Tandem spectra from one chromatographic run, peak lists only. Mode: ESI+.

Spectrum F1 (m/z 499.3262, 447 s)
peak_mz: 499.3225; 497.3432; 496.3360; 493.1150; 483.3448; 479.3335; 457.3558; 431.1339; 401.2198; 381.3099; 376.2857; 342.7586; 329.2264; 319.3010; 309.2745; 291.2547; 284.2611; 283.2585; 271.1524; 265.2489; 263.2432; 261.2496; 255.2323; 227.1811; 211.1369; 184.0737; 175.1327; 171.1359; 166.1761; 163.1447; 152.1452; 133.0851; 128.1363; 97.1012; 84.0859; 81.0670
I(rel): 100; 20; 6; 4; 5; 5; 6; 4; 5; 4; 5; 4; 4; 7; 4; 5; 7; 8; 5; 6; 6; 4; 6; 4; 5; 4; 4; 8; 7; 4; 5; 19; 4; 4; 7; 8

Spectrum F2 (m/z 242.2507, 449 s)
peak_mz: 242.2473; 127.9683; 85.0999
I(rel): 100; 28; 23

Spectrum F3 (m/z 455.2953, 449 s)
peak_mz: 455.2968; 453.5344; 453.3237; 452.5221; 437.3266; 434.3721; 397.3316; 328.2127; 314.2786; 311.2087; 310.3170; 308.3342; 291.0500; 284.2620; 245.0824; 193.1499; 180.9598; 166.0792; 147.1168; 143.1014; 139.1145; 137.1307; 121.0977; 98.9832
I(rel): 100; 6; 8; 6; 4; 4; 4; 5; 5; 5; 7; 4; 4; 4; 6; 4; 6; 6; 6; 4; 7; 6; 7; 12

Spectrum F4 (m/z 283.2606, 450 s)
peak_mz: 283.2612; 242.2835; 238.8877; 195.1694; 172.1368; 116.0518
I(rel): 100; 3; 4; 3; 3; 6

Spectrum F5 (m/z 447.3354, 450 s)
peak_mz: 445.3234; 445.2830; 388.3044; 369.3204; 310.2786; 309.2874; 285.2715; 284.2654; 283.2640; 282.9531; 281.1538; 265.1593; 256.2321; 255.2354; 221.1482; 214.1202; 209.1062; 187.0809; 186.1566; 183.1762; 165.1578; 164.1006; 163.0926; 151.0747; 135.1118; 125.1360; 113.0962; 109.0987; 99.0778; 98.9865; 93.0646; 87.0434; 85.0999; 85.0638; 83.0862; 81.0702
I(rel): 3; 3; 4; 3; 2; 5; 5; 18; 100; 4; 2; 3; 2; 2; 4; 3; 6; 5; 3; 21; 2; 4; 6; 5; 2; 3; 3; 5; 2; 6; 3; 3; 4; 2; 3; 3

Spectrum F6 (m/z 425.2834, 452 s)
peak_mz: 425.2868; 365.2993; 350.3230; 315.0292; 310.8470; 261.2626; 233.1691; 231.1950; 223.1152; 216.0321; 213.1596; 201.1703; 167.8562; 98.9838
I(rel): 100; 4; 2; 3; 3; 3; 2; 4; 4; 5; 5; 5; 3; 5

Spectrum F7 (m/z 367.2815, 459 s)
peak_mz: 367.2802; 365.2781; 365.1776; 365.1375; 349.3078; 296.3308; 243.2168; 204.1835; 199.1654; 189.1585; 175.1472; 161.1320; 139.1420; 135.9639; 133.1030; 133.0663; 129.0538; 120.0868; 117.0893; 100.9438; 93.0730
I(rel): 100; 5; 5; 4; 8; 4; 7; 10; 4; 13; 6; 8; 4; 6; 16; 4; 9; 7; 6; 5; 7

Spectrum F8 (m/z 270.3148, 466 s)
peak_mz: 270.3174; 223.2125; 198.0999; 174.1337; 97.1008
I(rel): 100; 4; 4; 3; 5

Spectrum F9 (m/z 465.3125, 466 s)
peak_mz: 465.3183; 463.4120; 463.3380; 463.2242; 446.1300; 430.0735; 427.1522; 405.2990; 389.7613; 371.1146; 333.0085; 331.1679; 309.1884; 308.3268; 303.1508; 300.1985; 299.0638; 289.2906; 269.2516; 253.1870; 226.0507; 219.2129; 213.1615; 184.1734; 180.1267; 165.0965; 163.0945; 157.0871; 150.1378; 146.0941; 145.1097; 126.0268; 125.1310; 100.9884; 99.1172; 98.9799
I(rel): 100; 8; 8; 8; 5; 6; 6; 31; 8; 5; 5; 6; 5; 6; 6; 8; 7; 8; 7; 7; 6; 7; 8; 6; 6; 6; 8; 5; 7; 6; 7; 11; 6; 5; 5; 5

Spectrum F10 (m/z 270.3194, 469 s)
peak_mz: 270.3166; 252.1543; 97.1007; 85.1026; 83.0864
I(rel): 100; 2; 4; 4; 5

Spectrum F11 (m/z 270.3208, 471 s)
peak_mz: 85.1020; 81.0633
I(rel): 90; 100

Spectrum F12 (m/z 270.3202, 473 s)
peak_mz: 238.9159; 145.1796; 131.0847; 115.0717; 83.0860
I(rel): 53; 100; 58; 45; 100

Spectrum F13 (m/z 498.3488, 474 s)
peak_mz: 498.3512; 496.5839; 496.3318; 495.8273; 495.5546; 495.3205; 486.3334; 457.3583; 313.3040; 312.2975; 311.2961; 311.2606; 310.1875; 309.2017; 282.2719; 265.1740; 264.2761; 219.1276; 207.1721; 205.1397; 178.1183; 177.1089; 156.1007; 142.0932; 133.0850; 131.0750; 125.0900; 121.1010; 113.1344; 111.1153; 107.0847; 107.0698; 102.0650; 98.9865; 95.0873; 89.0585
I(rel): 30; 3; 17; 22; 4; 26; 3; 3; 6; 15; 100; 8; 4; 4; 4; 4; 3; 3; 4; 3; 4; 9; 3; 3; 10; 4; 3; 3; 4; 3; 3; 3; 3; 5; 3; 15

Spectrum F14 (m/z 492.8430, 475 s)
peak_mz: 491.3328; 491.2945; 413.2859; 312.2981; 311.2959; 293.1972; 292.2921; 267.2732; 265.1637; 227.1976; 221.1361; 219.1190; 199.1715; 199.1211; 190.1267; 186.1167; 177.1103; 171.1394; 151.1515; 149.1336; 144.0972; 133.0857; 122.9333; 109.0990; 102.0659; 90.0664; 89.0593; 87.0467; 85.1010; 81.0690
I(rel): 2; 3; 3; 28; 100; 2; 2; 3; 2; 8; 2; 2; 3; 3; 2; 3; 7; 6; 3; 2; 2; 22; 3; 2; 2; 3; 18; 6; 3; 2

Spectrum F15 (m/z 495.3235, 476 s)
peak_mz: 495.3201; 493.3490; 492.8454; 492.3335; 484.8307; 441.2776; 400.2188; 313.3001; 312.2976; 311.2950; 310.3469; 284.2737; 267.2692; 254.1440; 240.1424; 227.2015; 221.1377; 177.1127; 175.0980; 137.1327; 133.0849; 131.0714; 113.1322; 98.9840; 95.0848; 89.0577; 87.0419; 81.0711
I(rel): 100; 1; 1; 1; 1; 1; 1; 1; 12; 58; 1; 1; 5; 2; 1; 1; 3; 8; 2; 1; 15; 1; 1; 1; 4; 9; 6; 1

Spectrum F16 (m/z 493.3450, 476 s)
peak_mz: 491.4420; 484.3540; 318.1995; 312.2999; 311.8274; 311.2939; 283.1757; 267.2677; 227.1955; 221.1334; 211.1159; 188.1028; 177.1082; 175.0936; 171.1403; 143.1055; 133.0868; 130.0516; 123.1169; 109.0988; 98.1037; 89.0578; 83.0827; 80.0544
I(rel): 3; 3; 3; 20; 2; 100; 3; 4; 3; 4; 3; 3; 7; 3; 5; 6; 16; 3; 3; 4; 3; 9; 3; 2

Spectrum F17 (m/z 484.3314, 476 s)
peak_mz: 481.3603; 481.3193; 465.2643; 464.4080; 443.2648; 379.2223; 340.2103; 333.1609; 317.3102; 312.2980; 311.2940; 285.1100; 267.2658; 265.7968; 254.1384; 249.2626; 232.1182; 228.2142; 221.1380; 215.1708; 177.1124; 170.2073; 165.1662; 165.0506; 151.1485; 141.1619; 137.1306; 135.1152; 133.0849; 127.1425; 121.0993; 117.0894; 109.0987; 97.0995; 95.0840; 89.0611
I(rel): 6; 4; 4; 5; 4; 3; 5; 3; 3; 7; 100; 3; 3; 4; 3; 4; 5; 3; 3; 3; 13; 3; 3; 3; 4; 3; 4; 4; 7; 3; 2; 3; 5; 3; 5; 7

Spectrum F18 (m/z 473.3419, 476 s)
peak_mz: 471.3289; 471.2378; 470.3494; 470.3011; 459.2733; 419.2285; 401.2271; 371.2404; 323.0925; 316.3587; 313.3041; 312.2923; 311.2952; 311.2543; 311.1949; 277.2812; 268.2743; 267.2727; 251.0463; 243.1478; 227.1958; 221.1398; 199.1433; 177.1092; 177.0854; 168.8802; 165.1633; 159.1010; 146.0954; 134.9700; 133.0844; 131.0662; 127.1169; 98.9814; 89.0579; 87.0473
I(rel): 11; 4; 3; 5; 3; 5; 3; 3; 3; 5; 3; 10; 100; 5; 4; 3; 6; 9; 3; 3; 3; 3; 3; 8; 3; 3; 3; 4; 4; 5; 24; 2; 6; 6; 7; 3

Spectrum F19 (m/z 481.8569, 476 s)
peak_mz: 480.2942; 479.3306; 479.2721; 479.2275; 465.2849; 463.4043; 455.2335; 421.7733; 343.2485; 321.3641; 313.2959; 313.2509; 312.2978; 311.2937; 269.2851; 243.1539; 230.2126; 227.1999; 221.1335; 210.0827; 177.1089; 175.0935; 171.1327; 165.1651; 153.0790; 133.0855; 131.0634; 123.1183; 109.0990; 99.0814; 97.1007; 96.0886; 89.0557; 87.0359; 82.0733; 81.0691
I(rel): 14; 5; 9; 5; 8; 26; 6; 4; 5; 6; 4; 5; 6; 100; 5; 9; 5; 16; 5; 5; 12; 5; 6; 6; 6; 14; 7; 4; 8; 5; 8; 6; 7; 6; 5; 4

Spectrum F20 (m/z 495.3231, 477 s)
peak_mz: 495.3229; 493.3873; 493.3459; 484.8282; 484.3346; 362.2217; 351.1996; 336.2254; 333.0165; 313.2940; 312.2986; 311.3514; 311.2935; 309.3501; 309.1962; 268.2731; 267.2670; 249.2581; 227.1928; 221.1406; 210.1124; 185.0222; 177.1093; 133.0869; 119.9739; 99.1198; 89.0590; 87.0424; 85.1027
I(rel): 100; 1; 1; 1; 4; 1; 1; 1; 1; 2; 6; 1; 37; 1; 1; 1; 1; 1; 1; 2; 1; 1; 4; 5; 1; 1; 7; 1; 1

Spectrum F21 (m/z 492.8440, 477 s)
peak_mz: 491.3123; 484.3372; 420.2367; 397.2472; 377.3043; 372.3049; 340.7080; 334.3475; 313.2788; 312.3016; 311.2948; 298.1562; 267.2730; 267.2449; 243.1492; 227.2032; 221.1414; 177.1120; 171.1667; 166.0912; 146.0929; 143.9937; 143.0997; 133.0841; 126.0606; 123.1156; 115.1085; 97.1016; 89.0584; 85.0997
I(rel): 3; 9; 4; 3; 4; 3; 3; 3; 3; 17; 100; 3; 3; 3; 4; 7; 6; 9; 3; 4; 3; 3; 3; 11; 4; 3; 3; 3; 16; 8

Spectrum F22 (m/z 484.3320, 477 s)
peak_mz: 482.3581; 481.3465; 481.2756; 480.6746; 464.4057; 443.3911; 430.2516; 377.2172; 352.9591; 321.7359; 313.3017; 312.2985; 311.2955; 271.2040; 267.2708; 259.1813; 232.1307; 227.1960; 222.1422; 217.1236; 210.1178; 199.1272; 195.1144; 176.1379; 167.0595; 155.1713; 138.1434; 133.0835; 133.0627; 117.0878; 112.1188; 97.1002; 95.0786; 89.0594; 85.1006
I(rel): 3; 17; 6; 3; 3; 3; 3; 6; 4; 6; 6; 29; 100; 3; 6; 3; 5; 4; 4; 3; 7; 5; 5; 5; 4; 3; 5; 15; 4; 3; 4; 3; 3; 13; 5

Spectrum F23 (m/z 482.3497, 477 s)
peak_mz: 482.3432; 480.8062; 480.4462; 480.3796; 480.2876; 479.3261; 464.4296; 464.3961; 463.3988; 440.2987; 421.3627; 358.3342; 321.7324; 313.2915; 312.2970; 312.1249; 311.2962; 311.2517; 292.2310; 283.1767; 278.7621; 267.2654; 239.1486; 217.1145; 210.1107; 203.1292; 191.1830; 180.0353; 148.1199; 144.0579; 141.1699; 133.0846; 95.0856; 95.0147; 89.0571; 83.0826
I(rel): 15; 19; 8; 8; 24; 8; 6; 7; 42; 6; 7; 6; 8; 6; 29; 7; 100; 16; 6; 5; 8; 12; 8; 6; 6; 8; 5; 8; 6; 6; 5; 6; 18; 5; 13; 6

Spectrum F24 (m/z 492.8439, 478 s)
peak_mz: 492.8475; 481.8319; 481.2606; 457.7199; 441.2693; 395.0222; 368.9961; 355.2151; 351.7021; 351.1968; 350.7268; 344.2472; 316.2271; 312.3022; 311.2936; 298.2780; 274.7970; 271.1542; 268.2616; 267.2653; 267.1725; 252.2719; 232.1313; 211.1198; 177.1086; 173.0227; 133.0836; 91.0735; 89.0594; 87.0398; 85.1016; 79.0509
I(rel): 5; 4; 4; 4; 5; 4; 5; 4; 8; 4; 5; 5; 5; 28; 100; 4; 4; 4; 4; 8; 5; 5; 5; 4; 5; 5; 10; 4; 12; 4; 4; 6

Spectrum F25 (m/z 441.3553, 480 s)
peak_mz: 441.3516; 439.5054; 439.2274; 438.5006; 437.2310; 423.1956; 408.3092; 401.1184; 388.8406; 311.3043; 300.3226; 290.8959; 267.2731; 261.2216; 261.1734; 240.1521; 173.0188; 123.1182; 121.0854; 81.0708
I(rel): 100; 11; 7; 9; 5; 6; 5; 4; 8; 10; 6; 5; 7; 6; 6; 8; 6; 9; 7; 14

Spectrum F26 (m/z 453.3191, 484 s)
peak_mz: 453.3224; 409.3812; 330.1974; 312.3048; 289.1781; 198.9566; 177.1128; 171.1356; 163.0747; 98.9840; 97.1017
I(rel): 100; 11; 5; 13; 6; 9; 9; 6; 8; 19; 7

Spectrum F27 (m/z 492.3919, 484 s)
peak_mz: 489.3555; 457.3532; 448.1061; 447.3846; 403.2065; 374.3921; 371.2327; 339.2260; 329.2470; 312.3060; 311.2948; 298.2658; 294.9861; 284.2794; 270.2990; 268.1581; 245.1538; 240.2721; 192.0410; 163.0986; 116.9929; 115.0819; 87.0423
I(rel): 11; 11; 7; 4; 4; 6; 9; 4; 5; 29; 100; 8; 6; 7; 6; 5; 9; 8; 4; 13; 6; 7; 9

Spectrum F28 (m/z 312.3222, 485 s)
peak_mz: 310.3086; 270.2704; 237.1240; 231.8112; 228.1882; 191.1451; 179.1827; 167.1728; 148.0868; 134.0529; 121.0698; 117.0730; 109.1060; 97.1010; 88.0759
I(rel): 41; 100; 41; 55; 59; 47; 49; 31; 39; 67; 35; 53; 65; 45; 78

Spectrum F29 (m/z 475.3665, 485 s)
peak_mz: 473.3040; 473.2518; 472.3334; 459.2871; 435.3640; 435.2938; 429.3568; 363.1984; 315.0460; 313.2889; 312.2948; 311.2957; 310.1616; 308.2471; 299.2633; 292.0240; 289.1593; 275.2420; 222.9288; 163.0947; 161.0529; 160.1203; 115.1068; 103.0370; 98.9827; 89.0555; 88.0481; 80.0559
I(rel): 7; 6; 4; 9; 4; 5; 7; 4; 9; 6; 16; 100; 8; 6; 7; 8; 5; 9; 7; 5; 6; 4; 6; 4; 6; 12; 9; 8

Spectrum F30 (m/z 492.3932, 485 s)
peak_mz: 492.3974; 489.3701; 489.3023; 457.3685; 457.3419; 433.7525; 403.1573; 353.3099; 349.1490; 329.3900; 313.2893; 312.2923; 311.2958; 286.1046; 284.2767; 283.2609; 251.1836; 240.1542; 232.0929
I(rel): 7; 6; 5; 8; 8; 6; 5; 8; 6; 6; 7; 46; 100; 5; 11; 24; 9; 9; 6

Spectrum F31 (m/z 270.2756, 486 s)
peak_mz: 270.2785; 228.2338; 179.0809
I(rel): 100; 5; 6

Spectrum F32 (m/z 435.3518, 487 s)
peak_mz: 433.3022; 420.3340; 294.1011; 283.2698; 267.1880; 232.9970; 229.0023; 213.0076; 200.0098; 197.1216; 167.1874; 151.0764; 123.1179; 116.9946; 99.1172; 98.9832; 85.1011
I(rel): 13; 4; 6; 4; 5; 3; 11; 4; 4; 5; 3; 4; 5; 10; 4; 100; 6

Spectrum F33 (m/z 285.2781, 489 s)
peak_mz: 285.2803; 211.0079; 205.1828; 138.9908; 114.0912; 89.0589; 85.1016
I(rel): 100; 17; 19; 11; 22; 15; 21

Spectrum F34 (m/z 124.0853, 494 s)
peak_mz: 124.0867; 84.0410; 83.0510
I(rel): 100; 5; 4

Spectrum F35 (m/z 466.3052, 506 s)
peak_mz: 466.2996; 464.5151; 464.2834; 463.8188; 463.4347; 449.9855; 421.3516; 349.1770; 342.2848; 341.3558; 341.2953; 300.0820; 299.0615; 290.1461; 290.0706; 284.8236; 276.0992; 256.2111; 239.1436; 229.1572; 227.2341; 217.1947; 215.1799; 201.1652; 186.1360; 185.1235; 161.1303; 135.1187; 133.1140; 130.0790; 126.0219; 119.0867; 109.0998; 98.9829; 95.0819; 93.0685
I(rel): 100; 9; 26; 9; 11; 11; 9; 11; 11; 14; 22; 15; 12; 12; 12; 28; 10; 10; 11; 13; 11; 12; 14; 13; 14; 9; 18; 11; 11; 19; 21; 13; 10; 10; 11; 17

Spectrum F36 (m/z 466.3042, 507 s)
peak_mz: 466.3063; 464.2783; 463.3788; 422.8258; 413.2048; 407.2336; 405.2573; 401.3450; 388.0583; 375.3532; 363.8163; 361.0310; 344.1859; 341.2809; 339.2798; 328.1708; 303.1482; 302.1296; 300.2802; 279.1408; 242.2940; 238.8958; 229.2243; 226.0465; 219.2132; 214.2220; 212.1393; 195.1228; 177.1638; 177.1280; 161.1189; 121.0979; 98.9825; 95.0851; 85.0997
I(rel): 100; 30; 18; 10; 17; 18; 11; 10; 13; 14; 11; 21; 23; 41; 11; 9; 10; 11; 14; 12; 15; 16; 14; 9; 20; 12; 12; 10; 11; 24; 13; 32; 9; 9; 24

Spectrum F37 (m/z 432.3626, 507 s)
peak_mz: 432.3581; 430.3784; 430.2944; 429.2888; 416.3552; 413.3020; 412.3926; 394.3866; 340.9776; 326.3140; 325.0920; 298.1019; 297.1964; 247.1993; 229.0005; 217.1221; 215.9837; 214.9900; 213.0032; 198.9906; 197.0087; 196.9773; 191.1053; 190.9062; 189.0890; 177.0933; 167.0695; 165.0891; 164.0822; 149.0566; 135.0787; 128.1124; 116.9987; 109.1012; 98.9830; 89.0582
I(rel): 13; 9; 5; 7; 9; 8; 5; 8; 5; 6; 5; 6; 8; 5; 8; 12; 7; 5; 5; 11; 5; 4; 15; 5; 5; 8; 5; 7; 16; 6; 7; 5; 7; 10; 100; 5

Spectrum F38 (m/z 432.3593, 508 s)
peak_mz: 432.3576; 430.3072; 430.2447; 429.3676; 429.3271; 416.3450; 415.2234; 413.3333; 397.0329; 317.1466; 297.2085; 283.0911; 276.2014; 267.1704; 246.1558; 217.0054; 213.0095; 211.9966; 197.0658; 197.0153; 191.1096; 189.0950; 185.0030; 178.9981; 175.1480; 173.0981; 172.0863; 167.0677; 164.0836; 163.1103; 159.1185; 147.0743; 137.0562; 98.9839; 96.0906; 87.0446
I(rel): 16; 6; 5; 6; 5; 8; 6; 7; 5; 8; 7; 8; 7; 8; 5; 5; 7; 9; 7; 11; 10; 6; 5; 22; 6; 4; 7; 6; 15; 6; 6; 6; 12; 100; 6; 5

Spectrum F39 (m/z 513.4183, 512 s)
peak_mz: 513.4120; 511.3620; 511.2584; 510.5523; 510.5139; 510.4611; 510.3461; 479.8033; 469.3264; 468.9357; 436.3215; 370.3570; 360.2843; 339.2914; 295.1315; 283.2215; 283.1760; 282.8862; 282.2638; 243.2066; 240.1430; 228.1074; 225.0130; 180.1127; 173.1147; 171.1402; 162.0522; 147.1181; 133.0849; 125.1313
I(rel): 100; 24; 1; 1; 1; 1; 1; 1; 1; 1; 1; 1; 1; 1; 1; 1; 1; 1; 1; 1; 1; 1; 1; 1; 1; 1; 1; 1; 1; 1

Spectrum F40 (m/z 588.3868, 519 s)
peak_mz: 588.3859; 586.4173; 585.9078; 585.4435; 585.3044; 572.4618; 569.4943; 567.4948; 558.0235; 549.4936; 488.1516; 443.3127; 427.2220; 353.2490; 352.2490; 348.2492; 345.2261; 334.2432; 310.3217; 309.2791; 305.2339; 295.1939; 293.2518; 255.2333; 228.2031; 227.1984; 165.1115; 165.0537; 151.1455; 124.0043; 123.1121; 115.0721; 108.0829; 89.0609; 88.0629; 87.0434
I(rel): 100; 29; 23; 8; 4; 6; 4; 8; 6; 11; 5; 7; 4; 5; 16; 4; 5; 15; 5; 5; 5; 5; 8; 8; 6; 69; 6; 7; 7; 11; 4; 5; 6; 5; 6; 11

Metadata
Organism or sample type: Homo sapiens
Instrument: maXis
Study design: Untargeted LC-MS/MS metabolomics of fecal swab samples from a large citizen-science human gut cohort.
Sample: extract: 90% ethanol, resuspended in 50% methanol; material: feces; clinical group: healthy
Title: AmericanGut3K dataset
